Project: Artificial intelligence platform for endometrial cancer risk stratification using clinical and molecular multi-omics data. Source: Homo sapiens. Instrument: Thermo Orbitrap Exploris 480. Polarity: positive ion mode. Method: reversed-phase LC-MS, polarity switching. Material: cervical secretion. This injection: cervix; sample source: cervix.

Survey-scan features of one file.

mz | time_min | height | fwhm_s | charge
98.975 | 0.35 | 1.0e7 | 7 | -
261.031 | 0.59 | 1.6e7 | 3 | 1
258.998 | 0.59 | 1.2e7 | 3 | 1
277.008 | 0.59 | 9.4e6 | 3 | 1
142.035 | 0.60 | 4.7e7 | 5 | 1
98.975 | 0.60 | 3.5e7 | 5 | -
161.066 | 0.60 | 2.3e7 | 5 | -
119.019 | 0.60 | 2.3e7 | 5 | 1
101.008 | 0.60 | 1.7e7 | 4 | 1
124.024 | 0.60 | 1.7e7 | 5 | 1
161.029 | 0.60 | 1.4e7 | 5 | 1
116.986 | 0.60 | 1.0e7 | 5 | -
325.023 | 0.60 | 6.6e6 | 3 | 1
322.990 | 0.60 | 6.1e6 | 3 | 1
404.993 | 0.60 | 5.9e6 | 3 | 1
143.035 | 0.60 | 5.8e6 | 5 | 1
247.004 | 0.61 | 2.2e7 | 4 | 1
140.002 | 0.61 | 9.2e6 | 5 | 1
179.040 | 0.61 | 6.7e6 | 5 | 1
486.996 | 0.61 | 5.9e6 | 3 | 1
262.982 | 0.62 | 3.0e7 | 5 | 1
329.007 | 0.62 | 2.5e7 | 4 | 1
493.013 | 0.62 | 1.9e7 | 4 | 1
79.018 | 0.62 | 1.7e7 | 5 | -
71.029 | 0.62 | 1.3e7 | 5 | -
411.010 | 0.62 | 1.0e7 | 5 | 1
70.013 | 0.62 | 7.1e6 | 5 | -
82.537 | 0.62 | 6.5e6 | 5 | -
82.014 | 0.62 | 5.8e6 | 6 | -
344.984 | 0.63 | 4.7e7 | 4 | 1
508.990 | 0.63 | 2.9e7 | 4 | 1
360.958 | 0.63 | 1.5e7 | 4 | 1
426.987 | 0.63 | 1.2e7 | 4 | 1
575.016 | 0.63 | 1.1e7 | 4 | 1
739.022 | 0.63 | 1.0e7 | 4 | 1
657.019 | 0.63 | 9.8e6 | 4 | 1
590.993 | 0.64 | 2.0e7 | 3 | 1
672.996 | 0.64 | 1.7e7 | 3 | 1
754.998 | 0.64 | 1.6e7 | 3 | 1
524.964 | 0.64 | 1.1e7 | 4 | 1
837.001 | 0.64 | 1.1e7 | 3 | -
606.967 | 0.64 | 7.9e6 | 3 | 1
688.970 | 0.64 | 7.2e6 | 3 | 1
770.972 | 0.64 | 6.7e6 | 3 | -
919.005 | 0.64 | 6.6e6 | 3 | -
821.025 | 0.64 | 6.1e6 | 3 | 1
268.999 | 0.65 | 2.1e8 | 5 | 1
515.007 | 0.65 | 1.5e8 | 3 | 1
433.004 | 0.65 | 9.3e7 | 3 | 1
186.995 | 0.65 | 9.2e7 | 5 | 1
104.992 | 0.65 | 8.0e7 | 5 | 1
530.981 | 0.65 | 7.1e7 | 3 | 1
597.010 | 0.65 | 6.4e7 | 3 | 1
284.973 | 0.65 | 6.0e7 | 3 | 1
679.013 | 0.65 | 5.2e7 | 3 | 1
448.978 | 0.65 | 4.5e7 | 3 | 1
761.016 | 0.65 | 4.2e7 | 3 | 1
843.019 | 0.65 | 4.1e7 | 3 | 1
612.984 | 0.65 | 3.1e7 | 3 | 1
694.987 | 0.65 | 2.8e7 | 3 | 1
202.969 | 0.65 | 2.5e7 | 4 | -
858.993 | 0.65 | 2.3e7 | 3 | 1
546.955 | 0.65 | 2.0e7 | 3 | 1
776.990 | 0.65 | 1.9e7 | 3 | 1
351.001 | 0.65 | 1.9e7 | 4 | 1
925.023 | 0.65 | 1.8e7 | 3 | 1
1007.026 | 0.65 | 1.5e7 | 3 | 1
940.997 | 0.65 | 1.2e7 | 3 | 1
191.077 | 0.65 | 1.2e7 | 5 | 1
464.952 | 0.65 | 1.1e7 | 3 | -
71.029 | 0.65 | 1.1e7 | 5 | -
366.975 | 0.65 | 1.0e7 | 4 | 1
120.966 | 0.65 | 9.3e6 | 3 | -
628.958 | 0.65 | 8.6e6 | 3 | -
300.946 | 0.65 | 7.7e6 | 3 | -
710.962 | 0.65 | 7.4e6 | 3 | -
1022.999 | 0.65 | 7.3e6 | 2 | -
393.083 | 0.65 | 7.1e6 | 9 | 1
601.092 | 0.65 | 6.7e6 | 3 | -
792.964 | 0.65 | 6.7e6 | 3 | -
136.940 | 0.65 | 6.6e6 | 4 | -
355.083 | 0.65 | 6.5e6 | 4 | -
874.966 | 0.65 | 5.7e6 | 3 | -
818.975 | 0.66 | 1.4e7 | 3 | -
654.969 | 0.66 | 9.8e6 | 2 | -
736.972 | 0.66 | 9.7e6 | 2 | -
572.966 | 0.66 | 9.3e6 | 3 | -
900.978 | 0.66 | 8.7e6 | 4 | -
752.945 | 0.66 | 6.7e6 | 4 | -
490.963 | 0.67 | 1.6e7 | 4 | -
408.960 | 0.67 | 1.2e7 | 3 | 1
214.006 | 0.67 | 8.8e6 | 7 | -
104.107 | 0.69 | 9.2e7 | 3 | 1
244.954 | 0.69 | 5.7e7 | 3 | 1
80.948 | 0.69 | 3.6e7 | 3 | -
260.928 | 0.69 | 2.6e7 | 3 | 1
112.896 | 0.69 | 2.1e7 | 3 | -
466.919 | 0.69 | 1.1e7 | 3 | -
220.910 | 0.69 | 9.1e6 | 3 | -
114.893 | 0.69 | 7.0e6 | 3 | -
468.916 | 0.69 | 7.0e6 | 3 | -
98.919 | 0.69 | 7.0e6 | 3 | -
276.902 | 0.69 | 6.4e6 | 3 | -
442.875 | 0.69 | 6.4e6 | 2 | -
444.871 | 0.69 | 5.9e6 | 2 | -
222.907 | 0.69 | 5.8e6 | 2 | -
219.083 | 0.70 | 7.6e6 | 3 | -
169.986 | 0.71 | 3.2e7 | 5 | -
280.092 | 0.71 | 2.4e7 | 4 | 1
96.922 | 0.71 | 1.9e7 | 5 | -
191.040 | 0.71 | 1.4e7 | 4 | -
296.066 | 0.71 | 1.0e7 | 4 | 1
185.960 | 0.71 | 9.9e6 | 5 | -
333.992 | 0.71 | 7.6e6 | 3 | -
134.019 | 0.71 | 6.5e6 | 3 | -
172.095 | 0.71 | 6.0e6 | 3 | -
203.053 | 0.72 | 6.3e7 | 5 | 1
140.068 | 0.72 | 1.4e7 | 3 | -
148.004 | 0.72 | 1.3e7 | 5 | -
164.029 | 0.72 | 7.4e6 | 4 | -
184.095 | 0.72 | 6.3e6 | 3 | -
169.058 | 0.72 | 5.9e6 | 4 | -
136.048 | 0.73 | 3.5e7 | 3 | -
156.042 | 0.73 | 5.8e6 | 3 | -
365.105 | 0.74 | 1.1e8 | 4 | 1
114.066 | 0.74 | 6.2e7 | 3 | 1
381.079 | 0.74 | 3.0e7 | 5 | 1
154.059 | 0.74 | 1.0e7 | 3 | -
138.052 | 0.74 | 9.8e6 | 3 | -
233.063 | 0.74 | 7.6e6 | 4 | 1
192.024 | 0.74 | 7.2e6 | 7 | 1
170.033 | 0.74 | 7.1e6 | 2 | -
166.084 | 0.74 | 7.0e6 | 2 | -
160.034 | 0.74 | 6.6e6 | 3 | -
170.042 | 0.74 | 5.6e6 | 5 | -
132.077 | 0.75 | 1.0e8 | 3 | 1
527.158 | 0.75 | 9.7e7 | 4 | 1
162.112 | 0.75 | 3.2e7 | 5 | 1
543.132 | 0.75 | 2.1e7 | 4 | 1
90.055 | 0.75 | 1.0e7 | 4 | -
585.116 | 0.75 | 6.2e6 | 3 | 1
144.102 | 0.76 | 5.0e7 | 3 | 1
689.211 | 0.76 | 4.0e7 | 3 | 1
80.948 | 0.76 | 1.4e7 | 6 | -
70.065 | 0.76 | 9.7e6 | 3 | 1
187.058 | 0.76 | 8.0e6 | 3 | 1
147.076 | 0.76 | 6.5e6 | 5 | -
705.185 | 0.76 | 6.2e6 | 5 | 1
148.060 | 0.78 | 2.0e7 | 5 | 1
84.044 | 0.78 | 1.4e7 | 3 | -
229.155 | 0.78 | 8.0e6 | 3 | -
230.096 | 0.79 | 1.1e7 | 3 | -
851.263 | 0.79 | 7.9e6 | 3 | 1
85.028 | 0.79 | 7.1e6 | 6 | -
204.123 | 0.80 | 2.2e8 | 3 | 1
72.081 | 0.80 | 1.2e8 | 3 | 1
118.086 | 0.80 | 6.7e7 | 3 | 1
130.050 | 0.80 | 1.9e7 | 10 | 1
102.128 | 0.80 | 9.8e6 | 3 | -
162.050 | 0.80 | 5.9e6 | 3 | -
145.050 | 0.80 | 5.6e6 | 3 | -
162.076 | 0.81 | 2.2e7 | 3 | -
86.096 | 0.82 | 4.8e7 | 2 | -
132.101 | 0.82 | 3.0e7 | 2 | -
217.068 | 0.82 | 6.5e6 | 3 | -
217.118 | 0.83 | 1.4e7 | 5 | 1
189.123 | 0.83 | 5.8e6 | 4 | -
204.063 | 0.83 | 5.7e6 | 3 | -
132.102 | 0.84 | 2.2e8 | 2 | 1
137.046 | 0.84 | 6.1e7 | 3 | 1
182.081 | 0.84 | 4.7e7 | 3 | 1
275.074 | 0.84 | 3.8e7 | 3 | 1
150.058 | 0.84 | 3.4e7 | 3 | 1
165.055 | 0.84 | 2.7e7 | 3 | 1
136.076 | 0.84 | 2.3e7 | 3 | 1
133.032 | 0.84 | 2.0e7 | 3 | 1
87.100 | 0.84 | 1.8e7 | 3 | -
268.104 | 0.84 | 1.7e7 | 3 | -
218.139 | 0.84 | 1.7e7 | 3 | 1
104.053 | 0.84 | 1.1e7 | 3 | -
307.083 | 0.84 | 1.1e7 | 3 | 2
159.028 | 0.84 | 1.1e7 | 3 | -
123.044 | 0.84 | 1.0e7 | 3 | -
136.062 | 0.84 | 8.7e6 | 3 | -
613.159 | 0.84 | 8.7e6 | 3 | 1
169.036 | 0.84 | 8.7e6 | 3 | -
291.070 | 0.84 | 7.6e6 | 3 | -
147.044 | 0.84 | 7.4e6 | 3 | -
215.139 | 0.84 | 6.8e6 | 3 | -
307.044 | 0.84 | 6.4e6 | 3 | -
282.120 | 0.84 | 6.2e6 | 3 | -
129.052 | 0.84 | 6.1e6 | 3 | -
664.116 | 0.84 | 6.0e6 | 3 | 1
348.070 | 0.84 | 5.9e6 | 3 | -
119.049 | 0.84 | 5.7e6 | 3 | -
821.887 | 0.85 | 1.5e7 | 4 | 1
843.869 | 0.85 | 1.2e7 | 5 | 1
859.843 | 0.85 | 8.0e6 | 4 | 1
219.134 | 0.85 | 7.2e6 | 7 | -
86.060 | 0.87 | 2.5e7 | 3 | 1
184.980 | 0.87 | 6.6e6 | 3 | -
79.018 | 0.94 | 1.0e7 | 7 | -
156.077 | 0.97 | 7.5e6 | 38 | -
82.537 | 0.97 | 6.1e6 | 15 | -
71.029 | 0.98 | 7.4e6 | 37 | -
175.119 | 1.03 | 2.9e7 | 54 | -
114.066 | 1.03 | 2.2e7 | 15 | -
135.003 | 1.03 | 6.8e6 | 13 | 1
79.018 | 1.08 | 9.9e6 | 9 | -
86.096 | 1.11 | 2.9e7 | 6 | -
86.096 | 1.16 | 3.6e7 | 3 | -
86.096 | 1.19 | 3.6e7 | 5 | -
182.081 | 1.23 | 1.1e7 | 9 | 1
165.055 | 1.23 | 6.7e6 | 9 | 1
98.975 | 1.24 | 1.8e7 | 11 | -
79.018 | 1.24 | 9.7e6 | 5 | -
142.035 | 1.25 | 1.2e7 | 63 | -
120.081 | 1.27 | 2.6e7 | 4 | -
98.975 | 1.29 | 1.7e7 | 10 | -
79.018 | 1.31 | 9.8e6 | 9 | -
137.046 | 1.32 | 1.1e7 | 11 | 1
120.081 | 1.33 | 3.2e7 | 5 | 1
166.086 | 1.33 | 2.6e7 | 13 | 1
114.066 | 1.33 | 1.1e7 | 3 | -
79.018 | 1.45 | 9.5e6 | 5 | -
98.975 | 1.47 | 1.7e7 | 4 | -
86.060 | 1.52 | 1.6e7 | 3 | -
98.975 | 1.54 | 1.8e7 | 8 | -
86.060 | 1.55 | 2.8e7 | 2 | -
79.018 | 1.55 | 9.0e6 | 15 | -
86.060 | 1.58 | 5.5e7 | 3 | 1
137.046 | 1.59 | 1.5e7 | 3 | 1
291.070 | 1.59 | 1.0e7 | 3 | 1
233.150 | 1.59 | 9.4e6 | 3 | 1
123.055 | 1.59 | 8.2e6 | 3 | 1
203.139 | 1.59 | 7.1e6 | 3 | 1
664.116 | 1.59 | 7.0e6 | 3 | 1
260.161 | 1.59 | 5.7e6 | 3 | 1
232.155 | 1.64 | 6.9e6 | 6 | 1
120.081 | 1.66 | 4.5e7 | 3 | -
98.975 | 1.67 | 1.9e7 | 9 | -
120.081 | 1.70 | 1.3e8 | 5 | 1
166.086 | 1.70 | 1.1e8 | 5 | 1
264.055 | 1.70 | 1.4e7 | 5 | 1
121.084 | 1.70 | 1.2e7 | 5 | 1
369.112 | 1.70 | 7.7e6 | 4 | 1
188.068 | 1.72 | 1.8e7 | 5 | 1
210.050 | 1.72 | 1.0e7 | 6 | 1
103.054 | 1.72 | 9.9e6 | 5 | 1
116.986 | 1.84 | 6.0e6 | 100 | -
79.018 | 1.84 | 6.0e6 | 9 | -
98.975 | 1.98 | 2.1e7 | 19 | -
98.975 | 2.12 | 2.1e7 | 5 | -
98.975 | 2.18 | 1.9e7 | 5 | -
98.975 | 2.34 | 2.0e7 | 5 | -
98.975 | 2.46 | 1.9e7 | 13 | -
821.887 | 2.78 | 2.5e7 | 18 | 1
843.869 | 2.78 | 7.4e6 | 18 | 1
98.975 | 3.08 | 1.6e7 | 11 | -
98.975 | 3.22 | 1.5e7 | 17 | -
268.104 | 3.24 | 1.0e7 | 6 | 1
79.018 | 3.28 | 5.7e6 | 7 | -
155.974 | 3.34 | 2.7e7 | 151 | 1
173.985 | 3.34 | 1.1e7 | 141 | -
511.986 | 3.43 | 9.0e6 | 3 | 2
512.237 | 3.43 | 8.9e6 | 4 | -
79.018 | 3.43 | 7.4e6 | 30 | -
188.071 | 3.46 | 8.6e7 | 5 | 1
205.097 | 3.46 | 1.8e7 | 5 | 1
227.079 | 3.46 | 9.9e6 | 5 | 1
146.060 | 3.46 | 8.1e6 | 5 | 1
268.105 | 3.50 | 5.7e6 | 6 | 1
246.170 | 3.54 | 1.6e7 | 7 | 1
261.131 | 3.58 | 6.3e6 | 4 | 1
227.176 | 3.62 | 7.5e6 | 5 | 1
249.158 | 3.63 | 9.5e6 | 5 | 1
229.155 | 3.63 | 5.8e6 | 16 | 1
265.155 | 3.72 | 1.1e7 | 5 | 1
98.975 | 3.75 | 1.1e7 | 7 | -
114.091 | 3.76 | 7.1e6 | 4 | 1
269.127 | 3.78 | 6.8e6 | 4 | 1
304.166 | 3.84 | 5.9e6 | 4 | 1
98.975 | 3.85 | 9.7e6 | 7 | -
209.126 | 3.87 | 9.8e6 | 4 | 1
362.151 | 3.87 | 6.2e6 | 4 | 1
388.254 | 3.93 | 5.8e6 | 3 | 1
570.805 | 3.98 | 6.0e6 | 4 | 1
226.159 | 3.98 | 5.9e6 | 3 | 1
760.403 | 3.98 | 5.6e6 | 4 | 3
432.280 | 4.02 | 8.0e6 | 4 | 1
98.975 | 4.03 | 9.7e6 | 7 | -
993.505 | 4.04 | 3.6e7 | 4 | 1
828.088 | 4.04 | 3.4e7 | 4 | 3
993.705 | 4.04 | 3.3e7 | 4 | 1
710.077 | 4.04 | 2.8e7 | 4 | -
709.934 | 4.04 | 2.7e7 | 4 | -
993.906 | 4.04 | 2.7e7 | 4 | 1
827.921 | 4.04 | 2.6e7 | 4 | 3
993.304 | 4.04 | 2.2e7 | 4 | 1
621.444 | 4.04 | 2.2e7 | 4 | -
621.318 | 4.04 | 2.2e7 | 5 | -
710.220 | 4.04 | 2.0e7 | 4 | -
621.569 | 4.04 | 2.0e7 | 3 | -
709.791 | 4.04 | 1.9e7 | 4 | 1
621.193 | 4.04 | 1.8e7 | 4 | 2
994.106 | 4.04 | 1.6e7 | 4 | -
710.364 | 4.04 | 1.4e7 | 3 | -
140.002 | 4.04 | 1.3e7 | 133 | -
993.104 | 4.04 | 1.0e7 | 5 | -
827.754 | 4.04 | 9.7e6 | 4 | -
709.648 | 4.04 | 8.0e6 | 4 | 1
710.507 | 4.04 | 6.8e6 | 3 | -
621.068 | 4.04 | 6.4e6 | 4 | -
621.820 | 4.04 | 6.4e6 | 3 | -
195.088 | 4.04 | 6.0e6 | 4 | -
196.094 | 4.05 | 9.8e6 | 4 | 1
118.123 | 4.05 | 6.3e6 | 11 | -
476.306 | 4.08 | 9.5e6 | 3 | 1
263.139 | 4.12 | 1.7e7 | 5 | 1
275.143 | 4.14 | 1.2e7 | 4 | 1
215.125 | 4.15 | 1.9e7 | 7 | 1
520.333 | 4.15 | 1.0e7 | 3 | 1
118.123 | 4.16 | 7.3e6 | 4 | -
362.241 | 4.19 | 2.6e7 | 3 | 1
340.259 | 4.19 | 2.0e7 | 3 | 1
118.123 | 4.19 | 7.5e6 | 8 | -
564.359 | 4.22 | 8.3e6 | 3 | 1
608.385 | 4.27 | 7.2e6 | 3 | 1
652.411 | 4.32 | 6.4e6 | 3 | 1
223.142 | 4.40 | 6.3e6 | 3 | 1
861.385 | 4.43 | 9.9e7 | 5 | 2
861.135 | 4.43 | 8.3e7 | 5 | 2
860.884 | 4.43 | 5.0e7 | 5 | -
689.109 | 4.43 | 9.9e6 | 5 | -
689.310 | 4.43 | 9.8e6 | 5 | 1
689.510 | 4.43 | 9.4e6 | 5 | -
689.710 | 4.43 | 6.2e6 | 6 | -
843.376 | 4.44 | 6.9e7 | 6 | 2
843.626 | 4.44 | 6.9e7 | 6 | 2
843.125 | 4.44 | 3.7e7 | 6 | -
118.123 | 4.44 | 1.0e7 | 12 | -
675.303 | 4.44 | 6.3e6 | 4 | -
866.881 | 4.44 | 6.0e6 | 4 | 1
675.102 | 4.44 | 5.7e6 | 5 | -
475.325 | 4.50 | 1.7e7 | 4 | 1
453.343 | 4.50 | 1.3e7 | 4 | 1
158.012 | 4.50 | 6.4e6 | 123 | -
872.383 | 4.56 | 2.2e7 | 5 | 1
872.133 | 4.56 | 2.0e7 | 5 | 2
871.882 | 4.56 | 1.0e7 | 5 | -
872.884 | 4.57 | 1.1e7 | 5 | 1
118.123 | 4.59 | 1.2e7 | 3 | -
210.110 | 4.64 | 2.4e7 | 3 | 1
170.118 | 4.64 | 1.8e7 | 3 | 1
273.168 | 4.71 | 6.3e7 | 8 | 1
251.186 | 4.71 | 1.2e7 | 8 | 1
98.975 | 4.74 | 6.5e6 | 12 | -
205.084 | 4.84 | 6.9e6 | 3 | 1
102.128 | 4.91 | 2.1e7 | 40 | -
253.109 | 5.09 | 6.4e7 | 4 | 2
254.108 | 5.09 | 4.0e7 | 4 | 2
505.210 | 5.09 | 2.4e7 | 4 | 1
255.106 | 5.09 | 6.1e6 | 4 | 2
331.209 | 5.17 | 5.4e7 | 7 | 1
309.227 | 5.17 | 2.2e7 | 7 | 1
550.607 | 5.34 | 5.7e6 | 3 | -
594.633 | 5.35 | 6.8e6 | 3 | 2
572.620 | 5.35 | 6.0e6 | 3 | -
583.626 | 5.35 | 5.8e6 | 4 | -
572.369 | 5.35 | 5.7e6 | 3 | 2
627.653 | 5.37 | 8.6e6 | 3 | -
616.646 | 5.37 | 7.7e6 | 3 | 2
638.659 | 5.37 | 7.6e6 | 3 | -
605.640 | 5.37 | 7.0e6 | 3 | 2
638.910 | 5.37 | 7.0e6 | 3 | -
616.395 | 5.37 | 6.5e6 | 3 | 2
649.414 | 5.37 | 6.5e6 | 5 | 2
627.402 | 5.37 | 5.8e6 | 3 | 2
605.389 | 5.37 | 5.8e6 | 3 | 2
649.665 | 5.38 | 7.1e6 | 3 | -
660.672 | 5.38 | 6.8e6 | 4 | -
671.929 | 5.38 | 6.7e6 | 3 | -
682.685 | 5.38 | 6.6e6 | 3 | 2
671.679 | 5.38 | 6.0e6 | 3 | 2
611.392 | 5.39 | 6.7e6 | 3 | -
602.586 | 5.39 | 5.9e6 | 3 | -
704.698 | 5.39 | 5.6e6 | 3 | -
629.002 | 5.40 | 6.9e6 | 3 | -
620.197 | 5.40 | 6.4e6 | 3 | -
646.612 | 5.40 | 6.4e6 | 3 | -
620.397 | 5.40 | 6.2e6 | 4 | -
171.149 | 5.42 | 1.4e7 | 3 | 1
317.189 | 5.42 | 1.2e7 | 5 | 1
334.274 | 5.49 | 8.2e6 | 3 | 1
288.217 | 5.53 | 8.9e6 | 3 | -
389.251 | 5.57 | 1.1e7 | 6 | 1
367.269 | 5.57 | 8.0e6 | 7 | 1
246.243 | 5.75 | 2.3e7 | 4 | -
331.205 | 5.76 | 4.7e7 | 5 | 1
353.187 | 5.77 | 1.1e7 | 5 | -
